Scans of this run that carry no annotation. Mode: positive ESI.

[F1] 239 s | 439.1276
127.0154 [81] 165.0311 [112] 179.0469 [68] 189.0311 [60] 195.0417 [867] 209.0573 [45] 227.0469 [68] 245.0938 [47] 283.1093 [104] 313.1198 [999] 383.0658 [66] 439.1282 [720]

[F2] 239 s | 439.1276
195.0089 [632] 283.0955 [78] 313.0798 [999] 383.0045 [354]

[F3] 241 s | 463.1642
275.0079 [195] 351.0394 [329] 407.1018 [999] 463.1642 [390]

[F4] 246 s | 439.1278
127.0155 [84] 165.0312 [92] 179.0469 [74] 189.0313 [50] 195.0419 [793] 209.0575 [44] 227.0471 [80] 245.0940 [44] 283.1094 [102] 313.1200 [999] 383.0661 [57] 439.1286 [696]

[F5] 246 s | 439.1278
194.9985 [598] 283.0452 [62] 313.0942 [999] 383.0062 [326] 439.1235 [182]

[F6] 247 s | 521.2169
147.0351 [78] 186.0095 [143] 211.2084 [261] 237.1948 [559] 263.1752 [99] 265.2574 [234] 353.2485 [121] 391.8110 [108] 401.2783 [99] 402.8596 [254] 433.2634 [97] 435.2833 [123] 453.5357 [134] 461.3401 [249] 462.0308 [102] 463.1170 [412] 465.4348 [172] 470.1465 [90] 478.0494 [92] 479.3009 [109] 483.1869 [150] 485.1921 [269] 489.2976 [123] 500.2236 [106] 501.2591 [134] 503.1690 [999] 504.2470 [936] 512.8993 [143]

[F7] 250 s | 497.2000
127.0154 [94] 165.0312 [73] 179.0470 [65] 181.0261 [225] 182.0299 [101] 183.0306 [60] 195.0419 [619] 196.0452 [278] 197.0462 [225] 209.0574 [51] 283.1101 [64] 284.1129 [99] 285.1151 [69] 313.1200 [175] 314.1237 [295] 315.1258 [218] 369.1827 [205] 370.1859 [500] 371.1886 [530] 384.0695 [45] 385.0697 [45] 439.1277 [126] 440.1317 [731] 441.1338 [999] 497.1969 [779]

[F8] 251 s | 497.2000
195.0237 [41] 370.2104 [102] 371.2076 [74] 439.2978 [236] 440.1904 [979] 441.0941 [999]

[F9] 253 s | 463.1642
275.0079 [171] 351.0395 [320] 407.1019 [999] 463.1643 [259]

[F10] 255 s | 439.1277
127.0155 [79] 165.0311 [114] 179.0469 [70] 189.0310 [59] 195.0418 [943] 209.0574 [44] 227.0470 [76] 245.0939 [50] 283.1094 [105] 313.1198 [999] 383.0659 [69] 439.1283 [739]

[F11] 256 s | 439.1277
195.0116 [788] 283.0684 [79] 313.0829 [999] 383.0197 [412]

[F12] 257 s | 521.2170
111.1218 [79] 121.1109 [109] 123.0961 [195] 186.9837 [81] 237.2234 [374] 303.1911 [108] 313.3481 [156] 320.2518 [100] 323.3878 [69] 329.0886 [103] 388.3520 [114] 395.0727 [86] 397.3402 [91] 426.6895 [83] 430.3139 [105] 447.2242 [305] 448.9979 [116] 450.2959 [91] 451.1851 [99] 452.2577 [218] 463.2637 [295] 465.2040 [279] 485.1083 [258] 489.4005 [139] 497.0389 [134] 502.5327 [253] 503.2656 [963] 504.3412 [999]

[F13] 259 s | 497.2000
127.0155 [93] 165.0312 [81] 179.0467 [68] 181.0260 [238] 182.0295 [87] 183.0303 [58] 195.0417 [646] 196.0451 [307] 197.0462 [230] 209.0575 [51] 246.0972 [40] 283.1096 [60] 284.1125 [98] 285.1147 [60] 313.1198 [148] 314.1234 [285] 315.1256 [230] 369.1823 [177] 370.1858 [480] 371.1882 [508] 384.0688 [46] 439.1279 [156] 440.1317 [757] 441.1335 [999] 497.1965 [825]

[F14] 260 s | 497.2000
370.1588 [99] 371.1443 [75] 439.1983 [201] 440.1251 [999] 441.0175 [971]

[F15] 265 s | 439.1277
127.0154 [88] 165.0311 [68] 179.0468 [75] 195.0417 [614] 209.0572 [43] 227.0469 [79] 283.1092 [96] 313.1198 [999] 383.0658 [55] 439.1282 [652]

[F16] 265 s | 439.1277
194.9948 [479] 283.0432 [87] 313.0790 [999] 382.9974 [284]

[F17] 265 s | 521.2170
208.0372 [450] 211.2619 [999] 225.2570 [351] 228.2249 [412] 236.1955 [493] 253.0786 [174] 281.0568 [492] 285.2972 [495] 313.3823 [274] 321.1142 [196] 322.1805 [378] 343.3452 [561] 371.2591 [247] 402.7971 [319] 444.5209 [150] 449.2038 [202] 453.4645 [506] 463.3034 [482] 465.7907 [478] 487.0538 [654] 487.9127 [420] 489.4753 [156] 501.0226 [240] 503.3751 [558] 504.1262 [546] 505.1287 [220] 508.2814 [647] 512.2506 [938]

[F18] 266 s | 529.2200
127.0154 [512] 128.0187 [54] 129.0197 [103] 179.0468 [65] 189.0313 [87] 190.0347 [41] 197.0574 [155] 198.0609 [66] 199.0621 [54] 227.0680 [740] 228.0713 [411] 229.0725 [426] 241.0623 [111] 242.0662 [85] 243.0677 [68] 245.0938 [215] 246.0969 [191] 247.0991 [146] 401.2083 [254] 402.2119 [225] 403.2145 [999] 529.2219 [115]

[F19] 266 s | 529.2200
126.9710 [59] 227.0479 [436] 228.0451 [240] 229.0341 [195] 401.2276 [293] 402.2105 [575] 403.2058 [999] 472.1489 [44] 473.1212 [61]

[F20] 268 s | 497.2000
127.0154 [92] 165.0310 [87] 179.0469 [80] 181.0261 [226] 182.0294 [95] 183.0302 [48] 195.0418 [748] 196.0452 [383] 197.0462 [250] 209.0573 [50] 245.0940 [49] 283.1093 [65] 284.1125 [99] 285.1152 [50] 313.1201 [190] 314.1236 [286] 315.1259 [200] 369.1825 [188] 370.1858 [549] 371.1885 [463] 384.0700 [48] 385.0710 [44] 439.1280 [153] 440.1318 [852] 441.1337 [999] 497.1968 [780]

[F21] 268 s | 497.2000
195.0537 [41] 370.2249 [92] 371.2090 [52] 439.2174 [215] 440.1935 [999] 441.0952 [776]

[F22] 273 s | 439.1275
127.0154 [59] 165.0311 [126] 179.0468 [54] 189.0310 [65] 195.0417 [999] 227.0470 [54] 245.0938 [56] 283.1093 [74] 313.1198 [726] 383.0657 [62] 439.1282 [624]

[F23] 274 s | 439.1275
164.9877 [40] 194.9602 [999] 283.0511 [75] 313.1215 [967] 383.0376 [429]

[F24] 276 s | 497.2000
127.0154 [88] 165.0310 [92] 179.0468 [67] 181.0259 [227] 182.0296 [73] 183.0302 [45] 195.0417 [765] 196.0451 [371] 197.0461 [268] 209.0571 [42] 245.0936 [44] 246.0962 [41] 283.1093 [64] 284.1123 [87] 285.1144 [46] 313.1198 [148] 314.1234 [245] 315.1255 [177] 369.1825 [155] 370.1859 [444] 371.1882 [464] 384.0695 [45] 385.0709 [56] 439.1279 [138] 440.1316 [748] 441.1335 [999] 497.1966 [777]

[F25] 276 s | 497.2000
195.0091 [44] 370.1901 [86] 371.1555 [65] 439.1765 [222] 440.1763 [999] 441.0648 [984]

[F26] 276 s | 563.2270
195.0415 [258] 313.1198 [87] 369.1824 [254] 439.1279 [683] 495.1905 [999]

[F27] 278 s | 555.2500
255.1181 [152] 429.2709 [296] 495.2140 [292] 496.1775 [999] 497.1592 [968] 527.1968 [62] 537.2062 [69]

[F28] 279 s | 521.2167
121.1099 [186] 219.1430 [254] 220.9380 [130] 233.2419 [132] 241.2016 [196] 265.1843 [275] 303.2512 [182] 311.2215 [177] 313.2080 [120] 326.1760 [155] 353.0627 [130] 359.3260 [155] 406.8425 [143] 409.0520 [126] 446.3741 [157] 452.0189 [572] 453.1543 [383] 461.3061 [441] 463.3063 [522] 464.4265 [234] 465.2336 [279] 477.2532 [152] 485.1801 [262] 501.1802 [148] 503.3439 [999] 504.2561 [895] 512.4188 [122] 515.4079 [210]

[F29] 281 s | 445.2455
95.0782 [64] 121.9568 [72] 145.1041 [237] 173.8550 [76] 177.0548 [64] 183.0855 [73] 210.7717 [66] 226.2547 [60] 295.8985 [86] 300.1428 [310] 319.2019 [127] 326.7372 [71] 345.0765 [72] 439.1038 [90] 445.2434 [999]

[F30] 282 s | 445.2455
139.1599 [61] 141.1477 [48] 158.8408 [46] 177.0504 [126] 222.2108 [133] 300.1831 [138] 301.3291 [100] 307.2243 [135] 317.2505 [126] 319.2347 [224] 326.3053 [70] 333.1934 [110] 360.1757 [66] 368.7653 [53] 370.2759 [57] 373.4492 [100] 374.2792 [75] 381.0416 [49] 385.2884 [188] 387.1447 [115] 389.2076 [224] 403.3926 [166] 404.1766 [112] 413.2589 [65] 427.3635 [365] 428.9585 [999] 429.9778 [101] 436.8587 [56]

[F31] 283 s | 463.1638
189.0662 [57] 245.0233 [92] 253.0888 [116] 274.9387 [589] 313.1203 [40] 350.9749 [285] 407.0290 [999]

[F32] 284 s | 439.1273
164.9249 [42] 194.9689 [999] 313.0945 [123] 382.9883 [324] 439.1262 [112]

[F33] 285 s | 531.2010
231.1274 [221] 274.2720 [164] 276.8771 [144] 343.3915 [174] 394.2026 [126] 401.2435 [168] 404.8560 [192] 415.0331 [464] 441.3076 [499] 452.8781 [224] 459.9120 [141] 463.0766 [478] 467.4027 [193] 471.2468 [727] 472.4582 [309] 473.2566 [307] 475.2013 [269] 490.2178 [253] 493.3138 [129] 495.2759 [179] 496.7464 [388] 499.3651 [298] 500.2920 [166] 501.8757 [127] 503.2397 [134] 513.2280 [999] 514.2343 [270] 523.4393 [338]

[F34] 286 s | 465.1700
147.1171 [121] 148.1204 [134] 163.0157 [46] 189.0314 [48] 245.0939 [49] 246.0972 [63] 275.0082 [721] 276.0117 [350] 277.0128 [78] 351.0397 [47] 352.0429 [74] 407.1029 [34] 408.1061 [137] 465.1702 [999]

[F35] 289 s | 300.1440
90.1130 [48] 106.0580 [50] 175.0400 [131] 179.1348 [85] 200.1605 [42] 211.2419 [117] 224.0874 [60] 240.2490 [86] 241.1016 [177] 242.2922 [52] 243.1843 [103] 244.0941 [488] 254.2801 [221] 258.7771 [132] 264.1781 [139] 265.2596 [88] 281.2708 [98] 282.2212 [999] 283.2005 [439]

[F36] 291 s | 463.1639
253.1115 [52] 274.9804 [240] 350.9890 [143] 407.1335 [696] 463.1694 [999]

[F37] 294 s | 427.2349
111.0431 [81] 129.0526 [150] 185.1421 [857] 203.2107 [217] 255.3099 [75] 269.2588 [590] 287.3526 [115] 292.1193 [67] 297.1550 [355] 311.1119 [71] 315.3646 [999] 331.4036 [114] 343.1186 [181] 353.2112 [67] 364.6509 [78] 367.1199 [454] 368.0397 [158] 369.3439 [76] 371.2010 [109] 383.7706 [74] 385.0973 [73] 386.1526 [294] 390.9884 [211] 392.1829 [71] 393.3571 [108] 395.2916 [122] 409.2569 [497] 410.3372 [964]

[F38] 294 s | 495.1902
127.0155 [61] 165.0312 [108] 181.0261 [98] 195.0418 [999] 211.0731 [44] 245.0939 [98] 283.1094 [49] 313.1200 [159] 369.1835 [280] 383.0658 [53] 439.1284 [803] 495.1907 [409]

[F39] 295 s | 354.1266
103.1191 [459] 125.1455 [92] 171.1098 [95] 173.2079 [110] 175.1404 [410] 210.1114 [428] 211.2202 [102] 220.1866 [215] 227.0723 [137] 261.1776 [123] 262.1269 [118] 265.1895 [105] 268.2054 [123] 272.2582 [241] 279.1935 [137] 294.0986 [315] 295.1179 [139] 297.1823 [133] 311.2474 [86] 312.3207 [124] 317.3129 [330] 318.1803 [236] 319.2274 [188] 322.2123 [584] 323.1989 [121] 335.2797 [811] 336.2289 [999] 337.2214 [854]

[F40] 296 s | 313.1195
83.0002 [513] 175.0516 [249] 226.9630 [72] 239.0681 [109] 253.0780 [72] 256.9838 [999] 267.2215 [54] 277.1057 [41] 281.1946 [43] 295.0229 [258]

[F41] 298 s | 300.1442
90.1149 [215] 94.9715 [48] 123.0914 [44] 125.0188 [42] 135.1434 [90] 154.1453 [50] 167.9877 [74] 202.1645 [79] 210.2512 [46] 212.2395 [75] 221.0923 [80] 223.1639 [105] 229.2001 [49] 232.0337 [55] 239.1273 [43] 240.0809 [168] 242.1144 [149] 243.0579 [57] 244.1148 [421] 254.0547 [104] 255.2753 [65] 258.1360 [278] 268.2941 [82] 271.1421 [99] 272.1429 [96] 281.1041 [125] 282.2505 [689] 283.1537 [999]

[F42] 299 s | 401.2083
189.0240 [281] 241.0268 [68] 245.0327 [999] 301.1015 [51] 345.1198 [58]

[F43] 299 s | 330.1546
73.0977 [114] 120.0486 [94] 145.1483 [388] 186.0192 [999] 207.0825 [61] 214.1493 [44] 219.1797 [85] 220.2271 [79] 237.1165 [80] 252.9501 [41] 255.2692 [90] 258.0547 [147] 266.0567 [63] 268.2170 [262] 269.2874 [121] 270.2829 [533] 272.2567 [89] 274.1353 [104] 283.2854 [87] 286.2623 [54] 287.1524 [42] 289.0077 [72] 297.2518 [44] 298.0634 [149] 311.3001 [515] 312.1925 [598] 313.2599 [312]

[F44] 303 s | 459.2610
133.1002 [119] 240.2407 [83] 315.3103 [121] 328.8971 [197] 339.0949 [105] 340.9554 [99] 343.1777 [357] 353.0586 [137] 357.1095 [130] 369.2581 [124] 371.0966 [169] 387.1551 [122] 399.1359 [197] 400.3593 [218] 401.1035 [561] 403.1213 [634] 415.0441 [196] 417.1187 [86] 418.0295 [153] 420.9408 [170] 421.9563 [141] 423.0302 [202] 424.2425 [80] 440.3125 [79] 441.3429 [999] 442.2734 [708] 447.6879 [87] 450.4869 [556]

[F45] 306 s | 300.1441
215.1333 [64] 226.2310 [47] 244.1165 [999] 253.1502 [83] 268.2855 [41] 281.1998 [110] 282.2646 [392] 283.2200 [454] 284.0479 [56]

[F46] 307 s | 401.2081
189.0777 [290] 241.0931 [56] 245.0481 [999] 301.2524 [66] 343.2054 [53] 345.1631 [120] 383.1434 [71]

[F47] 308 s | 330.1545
120.0721 [407] 145.1201 [207] 186.0881 [944] 207.2030 [147] 218.0890 [62] 219.2097 [126] 237.2253 [162] 238.2241 [222] 245.1710 [54] 245.8239 [56] 253.0911 [97] 258.1086 [131] 269.1424 [61] 270.2106 [365] 270.8698 [58] 272.9827 [54] 288.3222 [102] 292.1516 [73] 295.3199 [126] 297.3031 [99] 298.0847 [85] 301.1608 [53] 302.1976 [79] 311.2504 [355] 312.3026 [999] 313.2047 [359] 314.2749 [79] 322.0009 [56]

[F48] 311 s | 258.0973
97.1216 [81] 119.9526 [60] 121.0636 [95] 123.0777 [84] 128.9808 [95] 133.0501 [398] 133.9546 [126] 137.1485 [96] 141.1750 [52] 147.1869 [167] 155.1157 [70] 163.1814 [52] 184.2253 [116] 186.1407 [205] 198.2304 [378] 200.9419 [237] 202.0694 [133] 215.1106 [115] 216.1680 [78] 216.9715 [57] 217.9196 [51] 222.0839 [126] 222.9953 [129] 224.2492 [101] 229.0669 [153] 240.1130 [584] 241.0934 [999] 241.8868 [263]

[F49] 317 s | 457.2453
156.0730 [999] 157.1496 [267] 227.2368 [61] 273.0913 [59] 313.2322 [71] 324.1383 [193] 325.2930 [106] 337.1019 [70] 340.7301 [61] 357.3449 [121] 369.2014 [87] 372.1798 [182] 373.3463 [72] 375.2870 [74] 394.2529 [65] 396.4698 [75] 397.2923 [408] 398.3470 [78] 399.3439 [608] 415.2708 [213] 416.2306 [279] 421.0482 [246] 425.3609 [63] 426.4458 [119] 438.6725 [105] 439.3412 [473] 440.2444 [186] 447.8663 [64]

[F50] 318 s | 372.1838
186.0995 [185] 187.1365 [43] 260.2948 [58] 269.3210 [44] 312.2150 [47] 314.1093 [47] 315.3315 [147] 316.1703 [403] 319.2209 [205] 336.2754 [999] 337.1940 [85] 340.2827 [42] 354.2632 [193] 355.2781 [424]

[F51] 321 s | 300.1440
90.1121 [999] 218.1035 [51] 225.0724 [42] 241.9760 [91] 258.3196 [144] 265.1635 [60] 282.2020 [667] 283.2702 [218]

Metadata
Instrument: LTQ Velos ETD
Run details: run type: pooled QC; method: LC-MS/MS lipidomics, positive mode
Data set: Undiagnosed Disease Network Study Results, CSF lipidomics and metabolomics
